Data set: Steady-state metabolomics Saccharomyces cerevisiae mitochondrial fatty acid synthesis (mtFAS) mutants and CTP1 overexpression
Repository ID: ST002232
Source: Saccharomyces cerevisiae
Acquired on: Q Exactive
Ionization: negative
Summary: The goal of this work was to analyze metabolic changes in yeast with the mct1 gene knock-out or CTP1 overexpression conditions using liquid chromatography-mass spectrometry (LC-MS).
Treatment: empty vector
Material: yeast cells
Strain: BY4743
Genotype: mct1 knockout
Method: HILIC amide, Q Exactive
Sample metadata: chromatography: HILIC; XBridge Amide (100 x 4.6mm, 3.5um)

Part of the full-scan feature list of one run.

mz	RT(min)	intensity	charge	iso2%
111.020	11.13	2.0e6	-	-
289.997	11.13	1.6e6	-	-
111.009	11.14	1.8e6	-	-
93.046	11.14	2.1e6	-	-
132.026	11.15	9.1e6	-	-
105.039	11.15	1.4e6	-	-
104.037	11.15	1.7e6	-	-
129.020	11.16	1.0e7	-	-
106.041	11.16	2.1e6	-	-
174.041	11.17	1.5e6	-	-
496.178	11.17	1.4e6	-	-
287.049	11.18	6.5e6	-	-
106.041	11.18	1.9e6	-	-
111.020	11.18	1.7e6	-	-
320.987	11.18	1.0e7	-	-
345.014	11.18	6.0e6	-	-
303.023	11.19	2.8e6	-	-
132.025	11.19	7.5e6	-	-
173.009	11.19	5.7e6	1	-
474.146	11.19	4.1e6	-	-
131.051	11.19	1.7e6	-	-
70.030	11.20	1.7e6	-	-
322.981	11.21	3.4e6	-	-
143.976	11.21	2.2e6	-	-
455.097	11.22	1.4e6	-	-
85.030	11.22	9.0e6	1	-
113.025	11.22	3.6e6	-	-
287.037	11.22	2.7e6	-	-
158.010	11.22	7.7e6	-	-
293.099	11.24	5.0e6	1	-
203.067	11.24	2.6e6	-	-
114.056	11.25	1.9e6	-	-
175.040	11.25	3.8e6	-	-
111.009	11.25	3.0e6	-	-
134.035	11.26	7.4e6	1	-
175.042	11.26	4.6e6	1	-
132.026	11.27	1.0e7	-	-
330.055	11.27	2.0e6	-	-
347.964	11.27	1.4e6	-	-
113.036	11.27	1.1e7	-	-
